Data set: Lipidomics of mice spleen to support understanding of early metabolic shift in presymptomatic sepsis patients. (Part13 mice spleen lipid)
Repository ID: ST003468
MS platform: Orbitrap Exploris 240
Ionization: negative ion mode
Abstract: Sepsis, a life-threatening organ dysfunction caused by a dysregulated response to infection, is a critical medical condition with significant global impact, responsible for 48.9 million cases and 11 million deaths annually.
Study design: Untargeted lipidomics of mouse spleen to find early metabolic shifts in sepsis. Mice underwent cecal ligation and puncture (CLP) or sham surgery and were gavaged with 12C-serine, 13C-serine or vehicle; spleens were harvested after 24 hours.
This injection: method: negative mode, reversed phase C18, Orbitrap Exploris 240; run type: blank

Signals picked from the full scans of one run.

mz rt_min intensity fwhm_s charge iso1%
654.992 2.44 2.3e5 3 - -
1058.131 2.44 2.1e5 3 1 95
691.997 2.44 1.8e5 4 1 62
691.078 2.44 1.7e5 2 - -
734.095 2.44 1.7e5 3 1 70
681.969 2.44 1.5e5 3 - -
683.056 2.44 1.4e5 4 - -
489.829 2.44 1.4e5 29 - -
644.963 2.44 1.1e5 4 - -
660.000 2.45 7.8e5 5 1 56
680.057 2.45 4.1e5 5 1 55
674.025 2.45 2.7e5 9 1 41
614.021 2.45 1.5e5 3 - -
648.036 2.45 1.4e5 3 1 43
321.904 2.45 1.3e5 28 - -
646.040 2.45 1.2e5 3 - -
232.764 2.46 2.2e5 37 - -
299.002 2.46 1.8e5 29 - -
320.886 2.46 1.4e5 31 - -
221.025 2.49 2.6e5 30 - -
210.950 2.50 6.1e5 30 - -
492.109 2.50 1.5e5 27 - -
547.092 2.51 4.2e5 5 1 40
566.017 2.51 2.4e5 5 1 39
225.897 2.51 1.6e5 30 - -
341.049 2.53 2.6e5 29 - -
555.988 2.53 1.7e5 5 1 38
229.874 2.55 1.5e5 29 - -
729.995 2.56 1.4e5 9 1 60
711.073 2.56 1.1e5 9 1 51
700.021 2.57 1.2e5 5 1 59
710.049 2.57 1.1e5 4 - -
607.059 2.62 6.6e5 4 1 45
615.955 2.62 3.5e5 4 1 48
625.983 2.62 3.3e5 4 1 46
619.950 2.62 1.1e5 4 1 33
493.242 2.64 2.1e5 30 - -
229.920 2.64 1.8e5 27 - -
547.092 2.64 1.4e5 6 1 40
468.150 2.65 2.4e5 4 1 23
504.128 2.65 2.2e5 5 1 26
670.028 2.66 4.4e5 5 - -
217.866 2.68 2.4e5 29 - -
671.099 2.69 3.3e5 5 1 67
805.992 2.69 1.3e5 4 1 47
787.065 2.69 1.1e5 5 1 61
502.138 2.72 1.3e5 27 - -
221.842 2.73 4.5e5 28 - -
303.939 2.73 1.3e5 29 - -
204.974 2.74 1.5e5 27 - -
207.837 2.77 5.0e5 28 - -
215.868 2.77 3.7e5 28 - -
231.917 2.77 1.3e5 27 - -
209.834 2.78 1.8e5 26 - -
547.092 2.79 1.7e5 4 - -
670.028 2.82 7.1e5 5 1 59
651.104 2.82 6.9e5 6 1 56
660.000 2.82 3.3e5 6 1 52
680.057 2.82 3.0e5 5 1 58
255.822 2.82 1.6e5 27 - -
261.892 2.82 1.4e5 27 - -
663.995 2.82 1.4e5 6 1 40
239.949 2.83 1.3e5 29 - -
257.819 2.84 1.7e5 27 - -
219.845 2.85 6.7e5 29 - -
205.840 2.85 5.0e5 29 - -
757.026 2.91 6.3e5 8 - -
759.022 2.91 6.1e5 3 1 47
758.025 2.91 5.0e5 8 - -
793.110 2.91 3.9e5 8 - -
733.024 2.91 2.9e5 8 - -
794.030 2.92 9.4e5 8 1 47
749.043 2.92 7.5e5 9 - -
770.996 2.92 5.6e5 8 - -
742.052 2.92 5.1e5 9 - -
203.074 2.92 4.5e5 6 - -
770.129 2.92 2.8e5 8 - -
812.034 2.92 2.8e5 8 - -
741.134 2.92 2.5e5 8 - -
795.107 2.92 2.4e5 3 - -
691.134 2.92 1.9e5 6 - -
804.058 2.93 5.9e5 8 - -
672.148 2.93 3.5e5 6 - -
299.043 2.94 8.6e5 5 - -
433.102 2.94 4.6e5 5 - -
1270.229 2.94 3.8e5 6 1 89
699.049 2.94 3.4e5 5 - -
689.137 2.94 3.2e5 6 - -
359.083 2.94 3.2e5 5 - -
701.047 2.94 2.8e5 5 - -
570.846 2.94 2.7e5 8 - -
227.494 2.94 2.5e5 5 - -
884.034 2.94 2.5e5 5 - -
700.124 2.94 2.5e5 8 - -
315.057 2.94 2.4e5 5 - -
1333.204 2.94 2.0e5 6 - -
635.150 2.95 1.1e6 5 1 42
225.025 2.95 7.9e5 4 - -
317.071 2.95 6.7e5 3 - -
680.159 2.95 5.9e5 5 - -
730.119 2.95 5.6e5 7 1 28
697.127 2.95 4.1e5 8 1 55
822.063 2.95 3.8e5 8 1 61
201.071 2.95 3.7e5 5 - -
767.053 2.95 3.6e5 9 - -
806.057 2.95 3.2e5 8 - -
434.872 2.95 2.9e5 14 - -
716.156 2.95 2.3e5 6 - -
255.770 2.95 2.2e5 7 - -
744.090 2.95 2.1e5 3 - -
357.086 2.95 2.0e5 3 - -
742.135 2.95 1.8e5 8 - -
769.995 2.96 1.1e6 8 - -
224.027 2.96 8.7e5 5 - -
709.078 2.96 7.1e5 5 1 44
775.104 2.96 5.8e5 8 1 47
738.079 2.96 5.6e5 6 - -
739.081 2.96 5.4e5 4 - -
797.028 2.96 3.8e5 9 1 56
805.058 2.96 3.4e5 8 - -
752.081 2.96 2.9e5 8 - -
581.140 2.96 2.3e5 5 - -
761.025 2.96 2.1e5 9 - -
759.068 2.96 1.8e5 4 - -
1306.205 2.96 1.5e5 6 - -
794.109 2.97 2.4e5 8 - -
692.075 2.97 1.9e5 5 - -
769.129 2.98 3.5e5 8 - -
655.068 2.98 2.5e5 6 - -
1307.205 2.98 2.3e5 6 - -
656.068 2.98 1.9e5 5 1 55
320.886 2.98 1.4e5 17 - -
740.013 2.99 6.8e5 10 - -
796.028 2.99 6.3e5 9 - -
745.114 2.99 5.3e5 7 1 61
732.023 2.99 4.4e5 8 - -
767.154 2.99 2.0e5 8 1 58
813.034 2.99 1.8e5 8 - -
743.134 2.99 1.8e5 4 - -
814.033 2.99 1.7e5 3 - -
769.052 2.99 1.7e5 4 - -
771.128 2.99 1.1e5 4 - -
807.056 2.99 1.1e5 3 - -
743.052 3.00 2.9e5 9 - -
750.042 3.00 2.6e5 9 1 32
1138.287 3.00 1.3e5 4 - -
992.420 3.01 3.2e5 3 1 52
991.420 3.01 2.7e5 3 - -
721.964 3.01 1.8e5 3 1 39
1260.175 3.01 1.4e5 3 - -
836.077 3.01 1.3e5 3 1 66
638.834 3.01 1.2e5 8 - -
729.995 3.03 4.0e5 5 1 52
711.069 3.03 3.5e5 6 1 55
492.194 3.04 1.2e6 3 1 26
518.143 3.04 1.1e6 3 1 26
502.223 3.04 6.8e5 4 1 29
473.270 3.04 5.8e5 4 1 26
522.136 3.04 3.6e5 4 - -
631.078 3.04 3.3e5 3 1 50
445.275 3.04 2.3e5 3 1 32
570.210 3.04 2.2e5 4 1 23
480.170 3.04 1.8e5 3 - -
457.298 3.04 1.3e5 5 - -
541.148 3.04 1.1e5 3 - -
710.095 3.04 1.1e5 7 - -
505.051 3.05 2.9e5 5 1 43
486.159 3.05 2.8e5 4 1 31
505.172 3.05 2.6e5 4 - -
964.310 3.05 2.1e5 3 1 65
935.356 3.05 1.7e5 5 1 91
791.123 3.05 1.6e5 3 1 74
507.169 3.05 1.2e5 3 - -
641.107 3.06 4.7e5 4 1 51
384.161 3.06 3.3e5 4 1 27
355.158 3.06 2.6e5 4 - -
373.045 3.06 2.6e5 5 1 33
954.281 3.06 2.5e5 5 1 93
299.026 3.06 1.5e5 6 - -
374.132 3.06 1.4e5 4 - -
476.085 3.06 1.1e5 5 - -
356.166 3.06 1.1e5 4 - -
416.074 3.07 6.5e5 5 1 20
420.068 3.07 2.3e5 4 - -
426.103 3.07 1.4e5 4 - -
219.892 3.08 1.6e5 5 - -
221.889 3.08 1.3e5 5 - -
255.822 3.09 1.1e5 8 - -
207.837 3.10 3.4e5 5 - -
205.840 3.10 3.2e5 5 - -
771.992 3.10 2.7e5 3 1 47
769.995 3.10 2.2e5 3 - -
341.049 3.10 2.0e5 5 1 17
257.819 3.10 1.3e5 7 - -
229.874 3.10 1.3e5 9 - -
209.834 3.10 1.3e5 3 - -
219.845 3.11 5.2e5 7 - -
210.950 3.11 4.7e5 9 - -
256.955 3.11 3.8e5 10 - -
221.842 3.11 3.5e5 7 - -
